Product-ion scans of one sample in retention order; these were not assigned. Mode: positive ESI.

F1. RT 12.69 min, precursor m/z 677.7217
677.7163; 100
674.0247; 11
606.8900; 13
606.4041; 9
577.3742; 16
568.3884; 9
554.3756; 14
549.3682; 9
547.3853; 8
526.3502; 8
525.8623; 10
483.3273; 10
467.8309; 11
438.3158; 8
432.2732; 8
427.1742; 14
409.7759; 10
402.2611; 9
380.2526; 13
283.1328; 8
232.1434; 10
157.1056; 9

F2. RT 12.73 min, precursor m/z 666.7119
666.7101; 100
663.2858; 13
660.1868; 7
642.9490; 7
584.3958; 8
541.0649; 7
511.3481; 7
497.3359; 7
496.3444; 9
484.1054; 7
438.2884; 7
430.2720; 7
424.2684; 9
417.2870; 14
416.9419; 7
397.2607; 8
395.9700; 7
395.7683; 7
380.7679; 9
366.2665; 8
323.1940; 10
158.9670; 14

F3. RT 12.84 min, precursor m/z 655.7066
655.7056; 100
652.4376; 31
583.3938; 37
576.5046; 32
574.7347; 34
556.6311; 34
547.3458; 34
525.8594; 38
496.3386; 31
447.3216; 45
415.9575; 32
408.2775; 34
394.2564; 34
373.2404; 37
363.2417; 39
358.2200; 31
315.1971; 52
299.1703; 34
255.9862; 32
177.0506; 31
122.9027; 39
117.0972; 45

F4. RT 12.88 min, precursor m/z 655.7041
655.7092; 100
651.6997; 23
637.7127; 21
612.4155; 21
591.3951; 22
563.8855; 27
523.3036; 22
475.3089; 24
468.3246; 22
467.3140; 25
443.9672; 27
419.2674; 23
409.2732; 37
393.7542; 20
351.1020; 20
343.2308; 21
302.2100; 23
284.8240; 22
236.0307; 21
186.1228; 23
135.0083; 21
89.0609; 23

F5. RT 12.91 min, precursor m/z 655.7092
655.7065; 100
653.4668; 9
643.1157; 8
620.4388; 7
619.8962; 9
603.4062; 7
563.3520; 8
553.3791; 8
523.1215; 9
516.3730; 8
504.8328; 11
475.3276; 8
438.8075; 8
438.3011; 7
417.1860; 7
409.9490; 7
401.9383; 9
371.2524; 9
351.2248; 7
337.2317; 8
315.1949; 18
286.9692; 9

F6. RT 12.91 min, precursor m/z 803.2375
803.2374; 100
801.5291; 10
800.0555; 11
764.8573; 13
762.0391; 11
761.6169; 10
679.4617; 14
643.4585; 10
554.3817; 14
553.3604; 11
525.8651; 15
525.3510; 17
467.8160; 12
409.2616; 14
408.2562; 10
351.7354; 12
292.1857; 12
184.9827; 10
175.1360; 18
157.1056; 11
97.0325; 10
90.9753; 10

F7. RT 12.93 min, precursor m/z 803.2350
803.2405; 100
801.5753; 6
762.0237; 11
750.3305; 6
738.9222; 5
685.5480; 7
674.3196; 8
583.9305; 7
583.8873; 6
563.3929; 7
554.8959; 6
554.3814; 10
467.3178; 6
458.8431; 7
438.2979; 8
409.2856; 7
389.2633; 6
387.2372; 8
351.7283; 7
342.2285; 5
208.1455; 6
157.1058; 6

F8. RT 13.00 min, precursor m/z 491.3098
491.3076; 100
489.2451; 10
473.2534; 12
449.1971; 11
425.1941; 15
363.2441; 11
323.1224; 15
316.9874; 14
305.0571; 14
287.1306; 13
284.8109; 14
274.9700; 12
255.0609; 14
247.0161; 11
221.0047; 11
204.0128; 12
190.9046; 14
175.0005; 12
158.9698; 11
148.9856; 14
147.0095; 11
140.0460; 11

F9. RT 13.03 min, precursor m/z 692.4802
692.4790; 100
689.2676; 15
677.3156; 11
669.4691; 11
663.4644; 13
569.9148; 12
550.3661; 11
517.8314; 12
503.6581; 14
463.2943; 16
459.9883; 15
439.2916; 12
425.2759; 13
409.2766; 21
380.2480; 23
361.0195; 12
354.9765; 12
309.1504; 13
255.0623; 14
238.9131; 11
186.1306; 15
99.0994; 13

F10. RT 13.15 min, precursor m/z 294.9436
293.1930; 9
255.2952; 8
249.9584; 9
247.9807; 18
238.1453; 9
231.9589; 10
229.9588; 12
214.1184; 8
211.9470; 13
189.1778; 8
168.1753; 8
139.9753; 9
135.9719; 16
133.9760; 8
119.9587; 16
118.9675; 8
117.9616; 48
116.9677; 12
115.9655; 100
114.9554; 10
98.9648; 12
97.1341; 9

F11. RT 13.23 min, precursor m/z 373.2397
371.2454; 21
371.2144; 23
345.2417; 10
330.2089; 12
329.2572; 10
328.2790; 11
328.1999; 9
327.2348; 100
326.3440; 13
325.2229; 23
310.0680; 11
299.1494; 11
259.0966; 10
244.7879; 10
243.8930; 10
236.1655; 10
235.0496; 12
232.0729; 14
207.0230; 26
200.0490; 11
173.0839; 14
169.0589; 12

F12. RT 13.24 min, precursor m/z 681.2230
681.2250; 100
679.5052; 8
678.1972; 8
677.7993; 8
642.4292; 9
634.3447; 9
613.4231; 10
590.3959; 8
556.4384; 8
496.3214; 8
411.1826; 8
410.2599; 8
391.9424; 8
341.2198; 9
323.7133; 9
323.2020; 9
322.7126; 8
299.1873; 9
274.7006; 10
252.8784; 8
245.1738; 10
147.1112; 8

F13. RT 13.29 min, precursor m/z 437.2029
437.2020; 100
435.2181; 12
435.1352; 14
395.1319; 10
391.1586; 13
371.2599; 11
365.2400; 11
326.2139; 10
322.1406; 11
321.1494; 10
287.0028; 12
269.0383; 11
253.0074; 11
245.0517; 11
240.0454; 10
239.0445; 11
235.0298; 12
203.0713; 14
177.0156; 12
167.0406; 13
163.0047; 21
135.0083; 11

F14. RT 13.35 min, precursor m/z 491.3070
491.3036; 100
489.3089; 17
407.1883; 22
377.0395; 15
355.1320; 14
325.2129; 14
301.1083; 14
291.0916; 19
285.1098; 15
277.1469; 20
255.0606; 20
252.8778; 14
227.0347; 19
221.0029; 30
217.0815; 14
208.8830; 15
201.8662; 17
191.0036; 14
186.8883; 14
184.9880; 17
176.9812; 17
158.9663; 15

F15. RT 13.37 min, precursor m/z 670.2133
670.2168; 100
668.4230; 88
667.7820; 32
667.4212; 57
612.4146; 35
554.3797; 28
525.3618; 45
523.4893; 30
507.3219; 29
504.3366; 46
417.2827; 45
399.2480; 27
377.9391; 31
371.2673; 29
350.7290; 28
301.2138; 31
294.9580; 27
263.0176; 28
230.9891; 34
226.9584; 41
163.0004; 37
117.0947; 29

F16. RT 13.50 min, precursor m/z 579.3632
579.3611; 100
537.9012; 10
513.2151; 11
496.1420; 11
493.8597; 9
487.0883; 9
453.2171; 9
447.2651; 9
440.3840; 9
373.2463; 13
343.2350; 9
327.2315; 18
315.1389; 9
311.0023; 10
277.0044; 9
233.0801; 11
222.0123; 9
221.0122; 12
189.0167; 9
181.1335; 9
151.0037; 10
149.0678; 11

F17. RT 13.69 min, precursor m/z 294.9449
293.2198; 8
278.1508; 7
254.2935; 7
254.1473; 6
233.9037; 6
231.9603; 7
229.9649; 7
204.0898; 7
197.0598; 9
158.9926; 7
158.9653; 13
137.9672; 6
135.9760; 7
133.9774; 16
119.9585; 22
118.9609; 11
117.9893; 7
117.9625; 63
117.9353; 7
115.9658; 100
109.1024; 8
55.8980; 8

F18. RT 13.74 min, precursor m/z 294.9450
255.2900; 9
247.9751; 8
231.9553; 12
229.9583; 18
225.1402; 8
216.0991; 9
207.0001; 10
204.0135; 8
200.0097; 11
197.9626; 9
184.9777; 10
158.9659; 23
145.9705; 19
135.9759; 20
133.9817; 16
128.1161; 9
119.9581; 30
117.9640; 54
116.9639; 10
115.9672; 100
90.9793; 28
81.0728; 9

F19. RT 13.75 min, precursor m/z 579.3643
579.3641; 100
577.3712; 10
514.4651; 10
443.1530; 16
427.1737; 10
409.0931; 12
374.2509; 21
373.2416; 25
345.2492; 10
331.1380; 12
328.2344; 17
327.2294; 10
225.1163; 10
199.0605; 11
184.8912; 9
175.0090; 14
165.0991; 14
155.0273; 11
146.9160; 11
132.0887; 10
116.9940; 11
111.0423; 9

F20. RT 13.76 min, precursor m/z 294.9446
254.2955; 12
254.1476; 9
251.7850; 9
232.9557; 9
230.9665; 10
229.9664; 10
211.9509; 13
187.0350; 9
178.0866; 13
173.0938; 10
166.1245; 9
158.9924; 10
158.9696; 18
146.9998; 10
133.9790; 23
126.9729; 8
119.9560; 35
118.0885; 8
117.9604; 67
115.9661; 100
108.9362; 8
90.9819; 10

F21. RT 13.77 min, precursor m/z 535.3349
535.3307; 100
533.3279; 10
476.9583; 10
471.8014; 12
401.2567; 12
355.2647; 11
345.2222; 10
329.8719; 10
323.1867; 10
319.0259; 11
301.2165; 17
275.1085; 13
255.0668; 11
240.9085; 11
236.0548; 12
235.0998; 10
231.0602; 11
230.9895; 12
221.0152; 14
175.0373; 11
158.9628; 12
86.9572; 11

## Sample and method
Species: Mus musculus
Acquired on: maXis
Study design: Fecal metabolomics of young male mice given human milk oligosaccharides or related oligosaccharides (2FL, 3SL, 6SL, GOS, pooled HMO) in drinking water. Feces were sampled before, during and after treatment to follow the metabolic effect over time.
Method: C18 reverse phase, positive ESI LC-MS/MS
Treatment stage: Post-treatment
Material: feces
Time: day after treatment: d8
Treatment: drinking water only (control)
